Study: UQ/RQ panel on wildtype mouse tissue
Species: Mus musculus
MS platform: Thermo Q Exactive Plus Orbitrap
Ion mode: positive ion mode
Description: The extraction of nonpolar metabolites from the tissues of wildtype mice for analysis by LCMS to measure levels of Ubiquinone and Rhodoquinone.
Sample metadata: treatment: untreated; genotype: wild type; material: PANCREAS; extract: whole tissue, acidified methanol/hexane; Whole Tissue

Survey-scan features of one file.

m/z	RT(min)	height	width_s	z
756.509	0.74	5.6e4	2	-
925.519	0.75	3.8e5	4	1
800.545	0.75	1.1e5	4	1
947.502	0.75	5.8e4	4	-
831.512	0.75	6.5e4	4	-
963.475	0.75	5.8e4	3	1
806.505	0.75	3.1e5	3	1
844.455	0.75	5.5e4	2	1
830.508	0.76	1.3e5	4	-
828.491	0.76	8.6e4	4	-
818.580	0.81	7.4e4	65	-
740.524	0.81	1.2e5	62	-
813.700	0.86	1.7e5	3	-
796.568	0.88	1.0e5	3	1
773.482	0.89	1.2e5	1	1
708.494	0.91	6.2e4	3	-
664.460	0.94	1.0e5	4	1
813.673	0.95	1.7e5	3	-
806.577	0.96	9.1e4	51	-
789.639	0.96	1.5e5	16	-
620.437	0.96	9.0e4	2	1
814.682	1.00	1.0e5	37	-
718.539	1.04	9.5e5	71	1
720.547	1.08	1.2e5	78	-
813.674	1.09	1.7e5	4	-
813.674	1.16	1.7e5	5	-
789.641	1.21	1.4e5	43	-
814.682	1.27	9.6e4	6	-
813.674	1.32	1.6e5	7	-
814.700	1.35	8.9e4	2	-
769.557	1.36	2.7e6	83	-
814.682	1.36	9.8e4	3	-
813.700	1.37	1.7e5	2	-
748.515	1.37	5.7e4	1	-
790.547	1.39	5.7e5	207	-
768.554	1.39	5.7e6	83	-
814.701	1.39	8.9e4	2	-
813.674	1.39	1.7e5	2	-
814.682	1.41	9.4e4	1	-
813.700	1.42	1.7e5	1	-
813.674	1.43	1.7e5	1	-
791.552	1.44	2.8e5	206	-
814.701	1.44	9.7e4	2	-
748.536	1.47	5.8e4	5	-
813.674	1.50	1.7e5	4	1
814.699	1.51	9.8e4	2	-
748.516	1.53	5.4e4	1	-
814.547	1.54	6.7e4	1	-
748.536	1.55	5.7e4	28	-
814.699	1.56	9.6e4	2	-
813.674	1.57	1.7e5	1	-
814.700	1.59	8.7e4	3	-
814.526	1.61	5.8e4	2	-
813.699	1.61	1.8e5	11	-
812.542	1.63	1.3e5	8	-
616.176	1.64	8.9e4	10	1
814.684	1.64	9.3e4	6	-
814.700	1.65	8.5e4	2	-
813.542	1.65	7.2e4	103	-
858.509	1.66	6.0e4	82	-
814.546	1.67	7.3e4	6	-
828.538	1.68	5.4e4	4	1
838.538	1.69	8.8e4	189	1
814.526	1.69	5.9e4	8	-
828.510	1.72	6.2e4	11	-
852.505	1.73	7.7e4	13	-
806.561	1.79	6.6e4	10	-
814.526	1.86	6.0e4	2	-
813.699	1.86	1.7e5	4	-
834.619	1.86	6.0e4	3	-
777.561	1.87	1.9e5	93	-
834.618	1.91	5.9e4	10	-
814.549	1.91	5.7e4	2	-
789.641	1.92	1.2e5	3	-
776.558	1.93	3.7e5	97	-
814.526	1.94	5.7e4	5	-
814.550	1.95	5.8e4	1	-
814.550	1.99	6.4e4	2	-
813.674	2.04	1.6e5	2	-
604.537	2.05	1.3e5	148	-
814.551	2.09	5.7e4	2	-
744.555	2.09	2.9e6	110	-
813.700	2.10	1.6e5	3	-
813.674	2.10	1.6e5	3	-
813.699	2.13	1.8e5	2	1
814.526	2.13	5.3e4	1	-
789.642	2.14	1.2e5	3	-
745.558	2.14	1.4e6	110	1
603.533	2.14	3.0e5	168	-
813.700	2.20	1.7e5	3	-
789.642	2.21	1.2e5	9	-
834.618	2.21	5.8e4	16	-
814.683	2.24	9.8e4	1	-
814.551	2.25	6.0e4	21	-
813.700	2.26	1.7e5	2	-
813.700	2.28	1.7e5	2	1
813.674	2.30	1.6e5	3	-
789.619	2.33	1.1e5	2	-
789.618	2.37	1.1e5	3	-
813.674	2.37	1.6e5	2	-
813.700	2.41	1.7e5	1	-
834.619	2.44	5.6e4	3	1
789.619	2.45	1.1e5	1	-
813.700	2.45	1.8e5	7	-
813.674	2.46	1.5e5	2	-
789.642	2.56	1.2e5	1	-
814.701	2.58	1.0e5	20	-
813.674	2.59	1.8e5	2	-
789.642	2.60	1.1e5	3	-
813.700	2.61	1.8e5	1	-
813.674	2.62	1.7e5	3	-
832.590	2.62	5.9e4	55	-
834.617	2.62	6.1e4	10	-
813.700	2.68	1.7e5	1	-
813.674	2.68	1.6e5	1	-
813.700	2.71	1.7e5	2	-
814.553	2.71	5.9e4	14	-
789.643	2.73	1.0e5	2	-
813.700	2.77	1.6e5	5	-
813.674	2.83	1.6e5	3	-
814.701	2.83	9.8e4	9	-
813.700	2.87	1.7e5	3	-
813.700	2.94	1.8e5	5	-
814.702	2.97	9.3e4	10	-
774.551	2.99	5.3e4	93	-
813.700	3.14	1.7e5	12	-
814.683	3.15	8.8e4	4	-
814.702	3.20	8.6e4	3	-
813.673	3.32	1.5e5	10	-
814.701	3.57	8.1e4	8	-
700.576	3.78	5.4e4	6	-
814.552	3.83	6.5e4	76	-
838.551	3.89	9.5e4	11	-
840.570	3.90	1.1e5	199	-
625.519	3.90	1.0e5	85	-
605.548	3.91	1.2e5	198	1
780.554	3.92	8.0e5	15	1
832.583	3.92	1.5e5	12	1
804.554	3.92	9.2e4	12	1
808.582	3.93	6.7e5	14	1
756.555	3.93	2.5e5	15	1
763.601	3.93	9.3e4	4	-
818.587	3.93	6.8e4	139	-
876.558	3.93	5.3e4	126	1
902.570	3.94	7.4e4	11	-
841.573	3.95	6.0e4	139	-
836.536	3.96	4.0e5	199	1
813.670	3.96	3.4e5	18	1
815.704	3.96	8.1e4	14	-
731.581	3.96	5.4e4	13	-
626.522	3.96	5.3e4	30	-
763.488	3.97	2.0e5	4	-
747.573	3.97	1.1e5	14	-
630.550	3.97	6.0e4	18	1
762.499	3.98	3.6e5	6	-
834.603	3.98	2.3e5	14	1
732.555	3.98	1.1e5	16	1
764.515	3.98	1.1e5	10	1
786.600	3.99	4.4e6	14	1
758.570	3.99	3.6e6	15	1
760.584	3.99	2.8e6	15	1
784.585	3.99	1.8e6	14	1
752.560	3.99	1.5e6	18	1
734.570	3.99	8.9e5	15	1
702.544	3.99	4.1e5	18	1
816.653	3.99	3.3e5	14	1
794.570	3.99	3.0e5	18	1
770.569	4.00	1.6e6	17	1
810.601	4.00	1.5e6	14	1
782.569	4.00	1.3e6	14	1
788.621	4.00	1.1e6	15	1
806.569	4.00	8.1e5	13	1
812.629	4.00	7.4e5	9	-
842.676	4.00	9.1e4	13	1
728.560	4.01	3.8e5	17	1
773.584	4.01	9.2e4	17	-
774.599	4.01	8.0e4	14	1
778.573	4.02	2.6e5	16	1
796.585	4.02	1.7e5	15	-
763.609	4.02	9.2e4	9	-
751.548	4.02	6.8e4	17	-
928.774	4.03	7.5e4	12	1
720.500	4.04	5.8e4	3	-
738.507	4.05	6.7e5	7	1
730.569	4.05	1.2e5	18	-
797.592	4.05	7.9e4	14	-
748.533	4.05	6.8e4	13	-
716.534	4.07	7.8e4	16	1
628.196	4.08	6.3e5	2	1
714.508	4.08	1.6e5	7	1
678.478	4.08	7.4e4	21	1
788.512	4.09	2.2e5	4	1
722.506	4.09	7.5e4	16	1
644.500	4.09	6.2e4	24	-
688.505	4.09	6.1e4	12	-
812.499	4.10	1.0e5	5	-
634.452	4.10	8.3e4	18	-
813.513	4.10	5.8e4	4	-
635.473	4.11	6.0e4	5	-
610.624	4.12	6.9e4	14	-
628.500	4.15	8.2e4	11	-
672.524	4.15	8.0e4	17	1
642.515	4.16	6.6e4	15	-
648.482	4.17	7.0e4	13	-
817.472	4.19	6.0e4	4	-
856.520	4.21	7.2e4	12	1
764.558	4.21	7.0e4	7	2
619.457	4.22	5.4e4	9	2
702.215	4.23	7.4e5	2	1
632.395	4.23	1.3e5	2	-
706.522	4.23	8.6e4	14	2
677.502	4.23	8.4e4	10	2
615.367	4.23	8.0e4	2	-
934.565	4.23	7.9e4	7	-
735.551	4.23	7.2e4	9	2
690.527	4.24	1.9e5	11	-
708.494	4.24	1.0e5	23	1
620.438	4.24	8.6e4	202	-
680.475	4.24	6.7e4	15	1
632.486	4.25	1.6e5	12	1
662.008	4.25	1.4e5	10	-
962.632	4.27	1.2e5	6	1
632.987	4.29	1.0e5	12	1
719.549	4.30	1.9e5	10	2
603.453	4.30	1.0e5	12	-
661.507	4.31	1.9e5	11	1
748.567	4.31	1.8e5	9	2
691.029	4.31	1.5e5	10	2
603.966	4.31	7.9e4	12	-
777.590	4.33	1.5e5	9	2
685.393	4.35	1.7e5	29	1
752.519	4.35	5.3e4	12	-
776.234	4.36	4.4e5	2	1
679.450	4.36	1.9e5	2	-
806.606	4.36	1.1e5	7	2
749.572	4.36	8.6e4	9	-
724.502	4.36	8.1e4	4	1
696.474	4.36	7.2e4	4	-
835.631	4.37	7.5e4	6	2
864.648	4.39	6.0e4	7	2
850.253	4.49	3.3e5	2	1
680.613	4.50	5.6e4	13	1
888.636	4.51	2.3e5	4	1
712.470	4.51	1.7e5	3	-
672.540	4.51	9.8e4	4	1
695.443	4.51	7.1e4	4	-
730.560	4.51	6.7e4	6	1
798.652	4.51	6.5e4	5	-
717.427	4.51	6.0e4	2	-
799.654	4.51	5.4e4	6	-
617.515	4.52	9.1e5	2	1
658.542	4.52	6.7e5	2	1
684.557	4.52	5.2e5	3	1
634.543	4.52	4.4e5	2	1
667.530	4.52	4.1e5	4	1
744.559	4.52	3.3e5	4	1
830.636	4.52	3.0e5	4	1
642.519	4.52	2.9e5	2	-
691.514	4.52	2.6e5	4	1
768.541	4.52	2.2e5	3	1
832.663	4.52	2.0e5	4	1
639.495	4.52	2.0e5	3	1
835.584	4.52	1.9e5	4	1
689.508	4.52	1.9e5	4	1
784.676	4.52	1.6e5	3	-
810.694	4.52	1.5e5	2	1
740.499	4.52	1.3e5	3	-
816.639	4.52	1.3e5	4	1
785.667	4.52	1.2e5	2	-
766.665	4.52	1.2e5	4	-
792.682	4.52	9.5e4	5	-
749.517	4.52	8.6e4	4	1
677.491	4.52	6.9e4	4	-
712.584	4.52	6.2e4	5	-
921.747	4.52	5.9e4	4	-
857.662	4.52	5.8e4	3	-
613.485	4.52	5.8e4	2	-
767.679	4.52	5.7e4	4	-
786.600	4.53	6.7e5	4	1
758.572	4.53	5.2e5	4	1
760.585	4.53	4.4e5	4	1
643.531	4.53	2.7e5	2	-
788.625	4.53	2.3e5	4	1
782.565	4.53	2.2e5	3	1
770.567	4.53	1.9e5	3	1
752.551	4.53	1.8e5	2	1
784.579	4.53	1.8e5	4	-
603.533	4.53	1.7e5	9	-
705.525	4.53	1.6e5	3	-
941.705	4.53	1.5e5	2	1
810.595	4.53	1.5e5	4	-
738.508	4.53	1.4e5	4	-
967.723	4.53	1.4e5	2	-
734.563	4.53	1.2e5	3	-
615.585	4.53	1.1e5	7	-
812.627	4.53	1.1e5	4	1
811.578	4.53	9.6e4	5	-
780.552	4.53	8.6e4	4	-
817.464	4.53	8.2e4	24	-
601.524	4.53	8.0e4	2	1
665.509	4.53	7.2e4	2	1
897.746	4.53	7.2e4	4	-
911.725	4.53	7.1e4	6	-
869.712	4.53	6.8e4	2	1
757.620	4.53	6.7e4	6	-
896.748	4.53	6.5e4	6	-
764.515	4.53	5.7e4	4	1
843.675	4.53	5.3e4	6	-
936.753	4.54	4.0e5	3	1
700.574	4.54	2.5e5	4	1
962.773	4.54	2.4e5	4	1
660.557	4.54	2.3e5	3	1
607.393	4.54	1.5e5	3	1
669.547	4.54	1.4e5	3	1
719.542	4.54	1.0e5	6	-
812.506	4.54	6.9e4	4	1
844.654	4.54	6.0e4	6	-
652.452	4.54	5.3e4	3	-
610.633	4.55	1.9e5	3	1
714.597	4.55	1.4e5	4	1
772.596	4.55	1.0e5	5	1
624.605	4.55	8.0e4	7	1
631.484	4.55	7.1e4	2	-
939.832	4.58	1.4e5	4	1
647.460	4.59	1.7e5	2	1
961.806	4.59	1.0e5	4	1
604.537	4.59	6.1e4	7	-
644.598	4.62	1.8e5	4	1
626.590	4.62	1.2e5	4	-
627.602	4.62	6.0e4	3	-
924.270	4.66	1.6e5	2	1
618.568	4.66	6.9e4	5	1
623.387	4.67	7.5e5	2	1
724.506	4.67	1.9e5	4	1
696.474	4.67	1.8e5	2	1
906.715	4.67	8.4e4	6	1
679.452	4.67	8.1e4	2	-
641.367	4.69	2.2e5	142	-
729.419	4.69	2.0e5	46	1
773.444	4.69	1.5e5	46	-
817.458	4.69	9.1e4	22	1
766.534	4.69	6.5e4	14	1
921.740	4.69	5.3e4	12	-
726.460	4.70	2.6e5	6	1
663.220	4.70	1.6e5	4	1
732.939	4.70	1.5e5	3	1
893.707	4.70	7.6e4	7	-
663.454	4.71	2.4e7	3	1
680.480	4.71	8.7e6	4	1
708.511	4.71	5.8e6	5	1
736.542	4.71	2.4e6	4	1
685.435	4.71	2.1e6	3	1
701.410	4.71	9.9e5	4	1
607.391	4.71	7.3e5	3	1
750.522	4.71	7.3e5	6	1
762.558	4.71	3.8e5	4	1
792.601	4.71	2.7e5	4	1
836.571	4.71	2.1e5	4	1
807.406	4.71	1.9e5	3	-
663.688	4.71	1.6e5	3	1
797.377	4.71	1.6e5	2	-
975.770	4.71	1.6e5	4	1
722.516	4.71	1.6e5	6	1
808.398	4.71	1.3e5	3	-
812.711	4.71	1.2e5	4	-
806.402	4.71	1.1e5	3	-
798.370	4.71	1.1e5	3	1
892.691	4.71	8.4e4	5	-
796.374	4.71	7.3e4	3	-
782.567	4.71	7.0e4	38	1
706.499	4.71	6.8e4	4	1
774.562	4.71	6.8e4	4	-
766.377	4.71	6.4e4	3	1
784.580	4.71	6.0e4	6	-
663.755	4.71	6.0e4	3	-
775.562	4.71	5.9e4	6	1
813.693	4.71	5.8e4	6	-
680.724	4.71	5.6e4	3	1
768.548	4.71	5.5e4	6	-
731.494	4.72	2.2e5	5	1
833.591	4.73	8.8e4	8	-
632.585	4.74	7.0e4	5	-
728.582	4.77	7.4e4	3	-
690.628	4.77	6.7e4	6	1
685.402	4.78	1.4e5	3	-
646.614	4.80	1.6e6	4	1
628.604	4.80	1.1e6	3	1
668.597	4.80	3.1e5	3	1
738.508	4.80	7.7e4	7	-
739.508	4.80	7.4e4	6	-
615.575	4.80	5.8e4	6	-
740.505	4.81	6.0e4	5	1
620.599	4.84	3.4e5	4	1
602.588	4.84	2.4e5	5	1
704.642	4.85	5.3e4	5	1
660.617	4.92	8.7e4	5	1
998.290	4.92	7.7e4	3	1
706.598	4.95	6.9e4	4	1
727.527	4.95	6.0e4	4	1
634.616	4.96	1.0e5	6	1
